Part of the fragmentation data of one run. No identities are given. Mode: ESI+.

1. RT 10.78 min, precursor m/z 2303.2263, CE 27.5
{184.0740, 35}; {198.0895, 16}; {467.2549, 4}; {577.5215, 34}; {578.5295, 14}; {599.5033, 100}; {600.5068, 33}; {723.4962, 74}; {724.4995, 26}; {774.6042, 6}; {782.5696, 91}; {783.5690, 40}

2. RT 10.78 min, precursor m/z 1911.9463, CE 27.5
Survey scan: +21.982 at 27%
{146.9821, 16}; {184.0739, 100}; {198.0896, 6}; {577.5283, 7}; {599.5029, 22}; {600.5098, 5}; {723.4922, 16}; {724.5022, 5}; {760.5872, 6}; {782.5668, 21}; {783.5752, 6}

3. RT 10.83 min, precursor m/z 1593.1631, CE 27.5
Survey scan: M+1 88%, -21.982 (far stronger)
{146.9823, 92}; {184.0739, 52}; {198.0891, 14}; {577.5201, 22}; {578.5283, 11}; {599.5034, 62}; {600.5048, 32}; {649.5198, 100}; {650.5209, 62}; {723.4982, 37}; {724.4932, 19}; {773.5067, 31}; {774.5129, 22}; {782.5696, 34}; {783.5786, 16}; {832.5838, 29}; {833.5903, 21}; {941.2339, 5}

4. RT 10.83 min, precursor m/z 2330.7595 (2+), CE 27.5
{507.3585, 15}; {599.5021, 53}; {600.5081, 18}; {625.5219, 14}; {723.4978, 29}; {724.5044, 26}; {760.5851, 100}; {782.5699, 87}; {783.5734, 40}; {784.5854, 23}; {808.5809, 27}; {810.6041, 61}; {927.7958, 14}; {1203.9424, 14}; {1570.1781, 25}; {1571.1558, 15}; {1595.7688, 18}; {2667.2202, 15}

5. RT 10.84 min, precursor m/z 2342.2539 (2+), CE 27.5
{599.5007, 56}; {600.5077, 23}; {601.5151, 11}; {625.5199, 20}; {649.5218, 16}; {650.5211, 14}; {723.4961, 46}; {724.5026, 19}; {749.5088, 14}; {760.5914, 17}; {761.5892, 13}; {773.5179, 14}; {782.5721, 100}; {783.5772, 59}; {784.5781, 15}; {808.5893, 30}; {809.5949, 10}; {832.5899, 37}

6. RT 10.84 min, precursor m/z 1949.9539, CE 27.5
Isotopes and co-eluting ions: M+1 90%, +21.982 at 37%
{146.9818, 12}; {184.0740, 100}; {198.0889, 6}; {577.5225, 5}; {599.5030, 15}; {600.5088, 4}; {625.5195, 7}; {649.5211, 6}; {723.4954, 10}; {749.5131, 5}; {760.5927, 5}; {782.5728, 9}; {783.5751, 6}; {808.5933, 7}

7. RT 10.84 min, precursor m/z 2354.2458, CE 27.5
{184.0740, 100}; {198.0895, 21}; {577.5213, 18}; {599.5038, 65}; {600.5079, 21}; {625.5200, 29}; {649.5176, 53}; {650.5254, 26}; {723.4955, 40}; {724.5011, 29}; {749.5178, 11}; {773.5148, 26}; {774.5107, 11}; {782.5695, 58}; {783.5831, 28}; {808.5883, 24}; {832.5892, 16}; {833.5920, 11}

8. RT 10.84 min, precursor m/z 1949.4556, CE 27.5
{146.9817, 18}; {155.2991, 5}; {184.0740, 100}; {198.0893, 9}; {221.5227, 6}; {227.4142, 5}; {599.5057, 23}; {625.5229, 11}; {649.5156, 14}; {723.5012, 19}; {782.5695, 20}; {810.6194, 7}; {991.1851, 8}

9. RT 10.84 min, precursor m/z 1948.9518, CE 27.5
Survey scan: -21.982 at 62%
{146.9818, 20}; {184.0738, 100}; {185.6813, 9}; {206.1596, 10}; {216.5199, 9}; {240.0758, 10}; {274.6314, 11}; {327.0565, 13}; {343.7089, 11}; {355.6663, 12}; {380.8513, 16}; {418.0314, 15}; {482.7188, 12}; {577.5226, 18}; {599.5068, 39}; {723.4926, 20}; {782.5702, 26}; {1362.8309, 16}

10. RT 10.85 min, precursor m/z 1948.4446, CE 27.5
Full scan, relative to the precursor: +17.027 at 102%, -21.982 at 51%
{146.9816, 93}; {181.3303, 24}; {182.9691, 27}; {184.0737, 100}; {198.0887, 32}; {293.6865, 36}; {377.2788, 32}; {599.5092, 64}; {701.9844, 36}; {782.5789, 39}; {867.7053, 40}; {920.2572, 38}; {1165.2059, 38}

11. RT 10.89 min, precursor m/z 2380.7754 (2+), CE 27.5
{599.5016, 23}; {625.5172, 19}; {649.5180, 33}; {650.5207, 15}; {749.5156, 17}; {760.5872, 40}; {773.5134, 24}; {774.5117, 13}; {782.5613, 32}; {783.5776, 21}; {808.5838, 31}; {809.5886, 21}; {810.6043, 100}; {811.6086, 28}; {832.5829, 52}; {833.5876, 40}; {1570.1809, 22}; {1620.1616, 13}

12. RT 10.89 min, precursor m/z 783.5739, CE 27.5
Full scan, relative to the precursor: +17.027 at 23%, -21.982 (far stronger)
{86.0967, 11}; {146.9823, 21}; {184.0740, 100}; {578.5257, 4}; {600.5054, 7}

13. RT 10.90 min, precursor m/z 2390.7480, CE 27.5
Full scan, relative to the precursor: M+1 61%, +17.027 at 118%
{184.0739, 100}; {198.0894, 10}; {527.3192, 6}; {599.5025, 24}; {610.8923, 6}; {625.5257, 14}; {649.5195, 56}; {650.5259, 17}; {723.4965, 13}; {732.4451, 6}; {749.5118, 12}; {773.5163, 24}; {774.5130, 8}; {782.5750, 14}; {808.5984, 11}; {832.5845, 23}; {833.5872, 6}; {835.3190, 6}

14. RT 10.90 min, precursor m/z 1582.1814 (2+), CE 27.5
{440.8289, 33}; {463.0479, 41}; {507.4532, 34}; {560.4950, 32}; {577.5272, 33}; {599.5092, 60}; {600.5165, 33}; {637.8358, 32}; {649.5220, 73}; {702.0928, 34}; {723.4948, 48}; {773.5192, 60}; {782.5699, 86}; {783.5588, 34}; {810.6029, 69}; {819.9088, 42}; {832.5850, 100}; {1658.6877, 58}

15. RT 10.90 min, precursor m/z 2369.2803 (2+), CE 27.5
{389.8642, 25}; {412.5542, 25}; {604.4584, 31}; {649.5160, 35}; {730.0126, 32}; {760.5861, 57}; {782.5776, 39}; {786.6010, 34}; {810.6085, 100}; {811.6077, 49}; {819.2512, 29}; {1042.3899, 35}; {1116.1123, 33}; {1192.5614, 46}; {1340.2134, 49}; {1899.2501, 38}; {2269.9062, 38}

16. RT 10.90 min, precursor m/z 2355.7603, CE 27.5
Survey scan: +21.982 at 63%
{184.0739, 100}; {309.5063, 5}; {374.6971, 4}; {786.6025, 6}; {1583.1040, 6}

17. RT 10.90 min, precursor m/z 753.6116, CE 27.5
{91.9496, 15}; {184.0740, 100}

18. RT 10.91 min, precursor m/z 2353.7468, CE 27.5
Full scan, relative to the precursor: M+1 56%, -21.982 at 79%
{184.0738, 100}; {198.7035, 17}; {200.7464, 17}; {1374.2650, 29}

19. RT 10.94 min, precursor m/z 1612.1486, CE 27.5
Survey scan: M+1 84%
{184.0740, 100}

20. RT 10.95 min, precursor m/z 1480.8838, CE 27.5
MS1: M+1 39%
{126.0555, 27}; {138.0554, 13}; {144.0663, 22}; {168.0669, 12}; {186.0766, 43}; {204.0871, 100}; {213.7937, 10}; {262.2542, 37}; {264.2691, 27}; {356.7116, 11}; {621.6106, 13}; {628.5990, 12}; {654.0299, 11}; {780.1396, 13}; {831.3644, 13}; {915.3489, 12}

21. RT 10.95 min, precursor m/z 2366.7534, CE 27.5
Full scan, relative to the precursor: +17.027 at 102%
{181.9957, 13}; {184.0742, 100}; {329.3348, 15}; {575.5079, 19}; {649.5245, 44}; {723.4921, 23}; {933.9936, 20}; {2167.8447, 26}

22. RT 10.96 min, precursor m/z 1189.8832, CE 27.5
{91.9516, 100}; {184.0735, 46}; {305.0874, 16}; {450.4174, 16}; {522.4302, 18}; {773.0992, 17}; {995.2155, 19}; {1039.2454, 21}

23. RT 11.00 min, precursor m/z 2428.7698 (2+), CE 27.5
{599.5042, 7}; {625.5181, 9}; {627.5375, 5}; {649.5186, 88}; {650.5224, 30}; {723.4964, 7}; {749.5057, 7}; {773.5124, 64}; {774.5168, 22}; {782.5721, 13}; {783.5739, 5}; {808.5854, 14}; {824.6205, 5}; {832.5856, 100}; {833.5881, 38}; {834.5977, 7}; {1642.1941, 6}; {1643.1877, 5}

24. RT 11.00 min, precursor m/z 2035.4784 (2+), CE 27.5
{625.5187, 13}; {626.5226, 6}; {627.5350, 8}; {649.5189, 100}; {650.5219, 34}; {651.5250, 7}; {749.5115, 11}; {750.5193, 4}; {773.5116, 65}; {774.5158, 24}; {775.5201, 5}; {808.5849, 17}; {809.5875, 6}; {810.6021, 9}; {832.5850, 84}; {833.5883, 35}; {834.5938, 7}

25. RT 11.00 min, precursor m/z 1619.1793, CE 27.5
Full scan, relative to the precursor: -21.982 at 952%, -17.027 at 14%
{146.9823, 21}; {184.0739, 100}; {198.0898, 6}; {625.5189, 15}; {626.5212, 9}; {649.5192, 34}; {650.5219, 20}; {749.5150, 6}; {773.5146, 10}; {774.5183, 8}; {808.5794, 6}; {809.5883, 6}; {810.6012, 4}; {832.5868, 9}; {833.5892, 7}

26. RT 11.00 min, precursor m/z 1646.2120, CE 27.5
{146.9821, 4}; {184.0740, 100}; {649.5219, 4}; {650.5229, 6}; {651.5226, 6}

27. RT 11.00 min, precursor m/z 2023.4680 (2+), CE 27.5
{599.5018, 12}; {600.5069, 6}; {625.5170, 7}; {627.5377, 7}; {649.5193, 100}; {650.5222, 32}; {651.5288, 5}; {723.4962, 11}; {749.5112, 8}; {773.5115, 62}; {774.5111, 25}; {775.5241, 5}; {782.5694, 17}; {783.5818, 9}; {808.5926, 11}; {832.5852, 89}; {833.5875, 38}; {834.5905, 8}

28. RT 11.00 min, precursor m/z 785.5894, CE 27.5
{86.0966, 4}; {91.9527, 5}; {184.0740, 100}; {185.0775, 9}

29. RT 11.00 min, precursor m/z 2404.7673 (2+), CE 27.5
{599.5034, 25}; {625.5179, 20}; {649.5193, 91}; {650.5240, 44}; {651.5266, 10}; {723.4927, 21}; {724.5030, 10}; {749.5120, 20}; {773.5116, 74}; {774.5081, 29}; {782.5693, 36}; {783.5743, 26}; {808.5809, 34}; {809.5870, 13}; {810.5967, 13}; {832.5851, 100}; {833.5887, 56}; {834.5991, 19}

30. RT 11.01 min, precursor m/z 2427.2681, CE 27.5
{184.0740, 49}; {198.0896, 16}; {341.3026, 6}; {439.8034, 6}; {507.4668, 7}; {599.5029, 8}; {625.5162, 7}; {627.5403, 8}; {649.5185, 100}; {650.5203, 24}; {773.5105, 46}; {774.5193, 14}; {782.5719, 14}; {832.5869, 46}; {833.5999, 14}; {1040.7495, 6}; {1422.3202, 7}; {2130.8833, 8}

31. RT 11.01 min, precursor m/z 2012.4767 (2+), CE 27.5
{599.5018, 19}; {625.5164, 19}; {649.5183, 100}; {650.5223, 48}; {651.5236, 14}; {723.4950, 17}; {749.5114, 16}; {750.5174, 11}; {773.5109, 68}; {774.5146, 34}; {782.5679, 27}; {783.5715, 13}; {808.5857, 26}; {809.5891, 20}; {810.6048, 25}; {832.5845, 91}; {833.5881, 55}; {834.5893, 15}

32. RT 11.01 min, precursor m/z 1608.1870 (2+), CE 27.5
{507.5464, 23}; {526.3312, 22}; {599.5033, 29}; {625.5187, 23}; {649.5149, 100}; {650.5220, 82}; {651.5265, 33}; {749.5082, 30}; {773.5163, 70}; {774.5181, 46}; {782.5767, 24}; {798.6126, 22}; {810.6112, 66}; {811.6102, 33}; {832.5778, 87}; {833.5915, 65}; {834.5887, 26}; {1608.2056, 24}

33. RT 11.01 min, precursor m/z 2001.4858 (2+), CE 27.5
{625.5166, 13}; {649.5192, 51}; {650.5245, 24}; {749.5168, 19}; {760.5922, 22}; {761.5925, 11}; {773.5140, 34}; {774.5134, 20}; {782.5746, 23}; {786.6023, 17}; {808.5856, 18}; {809.5880, 15}; {810.6021, 100}; {811.6083, 60}; {812.6155, 12}; {832.5876, 35}; {833.5823, 39}; {834.5971, 16}

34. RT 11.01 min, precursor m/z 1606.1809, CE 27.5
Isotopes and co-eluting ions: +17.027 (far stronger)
{146.9821, 17}; {184.0740, 100}; {185.0773, 4}; {599.5037, 6}; {625.5247, 5}; {649.5192, 34}; {650.5253, 8}; {723.4992, 6}; {749.5162, 6}; {773.5126, 10}; {832.5818, 12}; {833.5853, 4}

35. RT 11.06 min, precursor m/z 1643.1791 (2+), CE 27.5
{627.5364, 6}; {649.5189, 100}; {650.5227, 49}; {773.5116, 54}; {774.5156, 32}; {832.5857, 61}; {833.5889, 43}

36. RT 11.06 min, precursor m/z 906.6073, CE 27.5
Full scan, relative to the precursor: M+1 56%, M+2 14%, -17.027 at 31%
{91.9493, 100}; {91.9556, 37}; {148.8434, 14}; {215.9381, 16}; {456.8148, 17}; {617.2955, 18}

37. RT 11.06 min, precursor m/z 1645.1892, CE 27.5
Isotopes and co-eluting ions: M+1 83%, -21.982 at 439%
{146.9822, 52}; {184.0740, 100}; {185.0767, 6}; {198.0893, 9}; {341.3072, 8}; {629.5501, 9}; {649.5197, 78}; {650.5229, 90}; {651.5283, 59}; {652.5334, 23}; {773.5188, 21}; {774.5165, 29}; {775.5198, 29}; {776.5308, 10}; {832.5898, 15}; {833.5847, 16}; {834.5967, 21}; {835.6081, 9}

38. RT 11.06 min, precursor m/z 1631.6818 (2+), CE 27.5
{526.3319, 8}; {625.5180, 19}; {626.5229, 8}; {627.5337, 8}; {649.5192, 100}; {650.5228, 49}; {651.5228, 14}; {749.5109, 13}; {750.5175, 10}; {773.5099, 54}; {774.5140, 29}; {775.5262, 9}; {808.5875, 18}; {809.5922, 11}; {810.6051, 11}; {832.5848, 76}; {833.5891, 39}; {834.5950, 15}

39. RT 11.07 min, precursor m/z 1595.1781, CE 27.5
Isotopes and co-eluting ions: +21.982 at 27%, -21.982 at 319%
{146.9823, 15}; {184.0740, 100}; {185.0770, 4}; {198.0895, 5}; {625.5151, 6}; {626.5245, 5}; {649.5197, 6}; {650.5225, 5}; {651.5314, 5}; {749.5128, 4}; {773.5101, 4}; {808.5878, 4}

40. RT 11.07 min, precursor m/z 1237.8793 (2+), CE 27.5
{627.5387, 6}; {649.5186, 100}; {650.5231, 32}; {651.5250, 5}; {773.5110, 49}; {774.5159, 11}; {832.5865, 46}; {833.5891, 16}

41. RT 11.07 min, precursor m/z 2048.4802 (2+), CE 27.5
{341.3062, 6}; {627.5388, 7}; {649.5185, 100}; {650.5209, 37}; {651.5350, 10}; {705.1655, 5}; {729.4598, 5}; {773.5118, 73}; {774.5145, 25}; {775.5197, 7}; {832.5861, 91}; {833.5917, 35}; {834.6005, 9}; {996.9540, 4}; {1622.7457, 6}; {1766.7056, 6}; {1938.2803, 7}

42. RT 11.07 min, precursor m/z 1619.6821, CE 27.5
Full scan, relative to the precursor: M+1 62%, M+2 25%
{146.9823, 12}; {184.0740, 100}; {625.5175, 6}; {626.5223, 4}; {649.5187, 14}; {650.5218, 8}; {773.5095, 5}; {810.5998, 6}

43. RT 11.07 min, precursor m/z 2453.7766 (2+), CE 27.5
{645.3718, 10}; {649.5189, 99}; {650.5234, 36}; {773.5114, 64}; {774.5169, 27}; {832.5864, 100}; {833.5900, 42}; {834.5940, 15}; {931.2738, 14}; {1342.4818, 11}; {2738.5735, 12}; {3848.3533, 15}; {4290.7178, 14}

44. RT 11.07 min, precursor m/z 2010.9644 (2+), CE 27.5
{599.5063, 28}; {625.5208, 25}; {627.5390, 9}; {649.5200, 100}; {650.5243, 32}; {723.4948, 20}; {749.5159, 20}; {773.5123, 68}; {774.5159, 18}; {782.5714, 17}; {783.5733, 14}; {808.5904, 41}; {832.5860, 85}; {833.5905, 34}; {1116.8456, 10}; {1619.1935, 10}; {2468.9373, 11}; {3275.8035, 10}

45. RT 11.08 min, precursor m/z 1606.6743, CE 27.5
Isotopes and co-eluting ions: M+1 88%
{146.9822, 20}; {184.0740, 100}; {198.0896, 7}; {577.5218, 6}; {599.5020, 6}; {625.5206, 13}; {626.5224, 5}; {649.5206, 24}; {650.5249, 10}; {749.5140, 5}; {773.5165, 5}; {808.5845, 7}; {832.5811, 10}

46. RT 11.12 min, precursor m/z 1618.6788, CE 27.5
{146.9824, 60}; {184.0735, 16}; {198.0892, 9}; {603.5364, 13}; {625.5167, 69}; {626.5214, 7}; {627.5389, 10}; {649.5179, 100}; {650.5264, 15}; {749.5134, 27}; {750.5180, 9}; {773.5122, 37}; {774.5187, 7}; {808.5757, 26}; {819.2120, 6}; {832.5769, 28}; {1132.2179, 7}; {1244.2726, 6}

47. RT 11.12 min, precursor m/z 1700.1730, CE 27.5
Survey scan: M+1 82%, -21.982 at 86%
{184.0740, 100}; {185.0780, 4}

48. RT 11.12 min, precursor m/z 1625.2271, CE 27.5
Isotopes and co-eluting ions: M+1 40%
{124.9998, 4}; {184.0740, 100}; {185.0776, 12}

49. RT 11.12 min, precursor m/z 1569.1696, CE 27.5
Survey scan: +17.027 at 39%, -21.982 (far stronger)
{146.9814, 7}; {184.0739, 100}; {599.5078, 6}; {625.5173, 9}; {687.4015, 4}; {732.7040, 4}

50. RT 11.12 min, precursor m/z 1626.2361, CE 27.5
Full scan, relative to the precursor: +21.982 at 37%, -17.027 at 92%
{184.0740, 100}; {185.0770, 14}; {186.0792, 4}; {393.0279, 4}; {675.4358, 4}; {1151.7809, 5}; {1587.6594, 6}

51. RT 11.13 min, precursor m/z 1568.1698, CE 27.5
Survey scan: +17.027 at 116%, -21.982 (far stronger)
{146.9819, 13}; {176.2559, 4}; {184.0740, 100}; {315.9109, 5}; {481.5519, 5}; {541.6619, 6}; {599.5074, 10}; {625.5256, 11}; {749.5112, 9}; {1080.8789, 6}; {1418.0416, 7}

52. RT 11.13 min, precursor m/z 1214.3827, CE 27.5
{91.9490, 55}; {91.9549, 38}; {140.8377, 27}; {146.9825, 100}; {180.9263, 25}; {230.9192, 26}; {625.5197, 34}; {649.5117, 38}; {650.5220, 33}; {1074.0420, 26}; {1096.2681, 33}

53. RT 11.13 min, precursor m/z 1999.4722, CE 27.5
{146.9817, 41}; {156.9630, 8}; {184.0737, 58}; {198.0899, 13}; {557.5001, 11}; {603.5380, 18}; {625.5179, 100}; {626.5308, 27}; {649.5215, 37}; {749.5129, 36}; {808.5831, 56}; {809.5917, 14}; {832.5886, 21}; {1594.7811, 19}

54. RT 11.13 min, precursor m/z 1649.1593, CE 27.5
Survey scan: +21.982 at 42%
{184.0740, 100}; {950.3403, 4}; {1165.3199, 4}; {1333.4362, 5}

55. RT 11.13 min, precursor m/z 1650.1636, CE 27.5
{184.0740, 100}; {185.0778, 6}; {477.9542, 5}; {632.7474, 4}; {681.1564, 5}; {717.0270, 4}; {1453.1720, 5}; {1562.6564, 7}

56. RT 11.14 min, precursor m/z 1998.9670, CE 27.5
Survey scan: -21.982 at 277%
{142.5789, 15}; {146.9822, 29}; {182.9004, 14}; {184.0742, 100}; {198.0893, 38}; {327.9327, 21}; {333.2245, 21}; {531.4993, 19}; {603.5298, 36}; {625.5214, 73}; {649.5204, 40}; {741.3070, 21}; {749.5123, 35}; {808.5871, 61}; {870.1995, 22}; {899.5037, 24}; {1805.0800, 26}

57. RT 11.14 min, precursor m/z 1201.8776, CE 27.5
{86.0967, 38}; {91.9501, 42}; {146.9824, 100}; {181.0905, 7}; {341.0934, 7}; {442.4223, 8}; {485.0443, 8}; {603.5333, 21}; {625.5203, 95}; {626.5159, 17}; {749.5089, 35}; {750.5049, 11}; {808.5780, 29}; {852.6775, 9}; {894.8622, 11}; {1194.6973, 12}

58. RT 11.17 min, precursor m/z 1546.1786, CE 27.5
{184.0740, 100}

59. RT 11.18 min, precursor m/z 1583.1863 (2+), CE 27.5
{502.3300, 20}; {503.3359, 4}; {506.3655, 6}; {507.2148, 4}; {603.5366, 19}; {604.5430, 9}; {625.5193, 91}; {626.5217, 41}; {749.5122, 74}; {750.5110, 27}; {786.6044, 41}; {787.6049, 17}; {808.5847, 100}; {809.5895, 47}; {810.5967, 8}; {1190.8877, 5}; {1573.2261, 6}

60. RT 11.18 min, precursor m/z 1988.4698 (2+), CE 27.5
{603.5356, 16}; {604.5425, 6}; {625.5181, 72}; {626.5225, 25}; {749.5112, 64}; {750.5159, 23}; {751.5179, 4}; {786.6107, 4}; {800.6199, 4}; {808.5850, 100}; {809.5886, 45}; {810.5948, 8}; {1594.1703, 5}; {1595.1650, 7}

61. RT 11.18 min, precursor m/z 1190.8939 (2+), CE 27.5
{184.0740, 100}; {398.2453, 4}; {502.3349, 5}; {603.5413, 11}; {625.5167, 33}; {626.5272, 9}; {749.5132, 17}; {786.5999, 10}; {805.8271, 5}; {808.5892, 19}; {809.5912, 9}; {1519.8173, 5}

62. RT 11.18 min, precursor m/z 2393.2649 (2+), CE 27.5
{603.5376, 13}; {625.5161, 53}; {626.5226, 17}; {649.5200, 10}; {651.5581, 7}; {749.5131, 47}; {750.5161, 11}; {773.5051, 9}; {786.6093, 11}; {808.5854, 100}; {809.5936, 28}; {832.5896, 20}; {889.0061, 8}; {1102.2780, 9}; {1594.1877, 11}; {3053.9021, 9}; {3097.7688, 9}; {3919.5774, 10}

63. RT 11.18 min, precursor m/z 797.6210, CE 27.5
{86.0968, 4}; {91.9504, 8}; {184.0740, 100}; {185.0779, 10}

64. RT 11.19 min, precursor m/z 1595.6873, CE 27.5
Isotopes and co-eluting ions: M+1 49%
{146.9822, 32}; {184.0739, 100}; {198.0888, 5}; {603.5358, 11}; {604.5369, 8}; {625.5189, 35}; {626.5215, 28}; {749.5132, 16}; {750.5145, 14}; {808.5862, 15}; {809.5912, 14}

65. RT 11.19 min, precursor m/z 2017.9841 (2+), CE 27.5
{310.5797, 4}; {330.2744, 4}; {349.2638, 5}; {568.0344, 6}; {786.6034, 100}; {787.6072, 48}; {929.2952, 6}; {973.2826, 6}; {1177.2860, 6}; {1572.1952, 16}; {1573.2120, 26}; {1574.1724, 14}; {2046.8157, 7}; {2323.7886, 7}

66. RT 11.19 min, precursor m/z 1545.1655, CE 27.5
{184.0740, 100}

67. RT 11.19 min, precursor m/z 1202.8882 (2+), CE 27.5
{184.0739, 43}; {196.1562, 11}; {240.7796, 13}; {625.5183, 100}; {626.5220, 70}; {627.5332, 21}; {749.5184, 51}; {750.5170, 35}; {751.5243, 29}; {808.5866, 61}; {809.5930, 61}; {810.5972, 35}; {1600.7577, 21}; {1696.7875, 22}; {2353.5183, 23}

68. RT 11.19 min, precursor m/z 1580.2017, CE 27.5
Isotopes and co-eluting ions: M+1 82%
{184.0739, 100}; {514.0626, 5}; {681.3505, 5}; {717.2143, 5}; {719.3892, 6}; {1191.1414, 6}; {1514.4869, 7}

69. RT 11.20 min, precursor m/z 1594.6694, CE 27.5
{146.9823, 50}; {184.0741, 10}; {198.0893, 5}; {603.5372, 26}; {625.5192, 100}; {626.5224, 11}; {749.5115, 51}; {750.5142, 7}; {808.5854, 43}; {809.5787, 5}

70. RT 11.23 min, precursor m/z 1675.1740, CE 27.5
{184.0740, 100}; {185.0775, 5}

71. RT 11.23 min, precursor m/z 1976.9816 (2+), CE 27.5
{603.5356, 13}; {625.5188, 64}; {626.5208, 16}; {749.5112, 58}; {750.5156, 17}; {786.6033, 47}; {787.6070, 12}; {800.6260, 6}; {808.5853, 100}; {809.5867, 33}; {810.5908, 5}; {1572.1951, 11}; {1573.2072, 5}; {1594.1813, 8}; {1595.1718, 6}

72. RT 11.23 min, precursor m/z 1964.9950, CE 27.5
{184.0740, 100}; {786.6022, 9}

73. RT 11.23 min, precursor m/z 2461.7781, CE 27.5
{184.0739, 100}; {786.6027, 10}

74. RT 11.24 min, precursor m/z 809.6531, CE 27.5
{86.0967, 32}; {91.9513, 10}; {146.9823, 100}; {147.9858, 4}; {184.0740, 82}; {604.5399, 15}; {625.5231, 5}; {626.5225, 41}; {750.5168, 9}

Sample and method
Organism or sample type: Mus musculus
Instrument: Thermo Q Exactive Orbitrap
Treatment: dimethyl fumarate
Medium: linoleic acid-enriched diet
Material: blood plasma
Sample: sample source: Plasma; diet: LA
Title: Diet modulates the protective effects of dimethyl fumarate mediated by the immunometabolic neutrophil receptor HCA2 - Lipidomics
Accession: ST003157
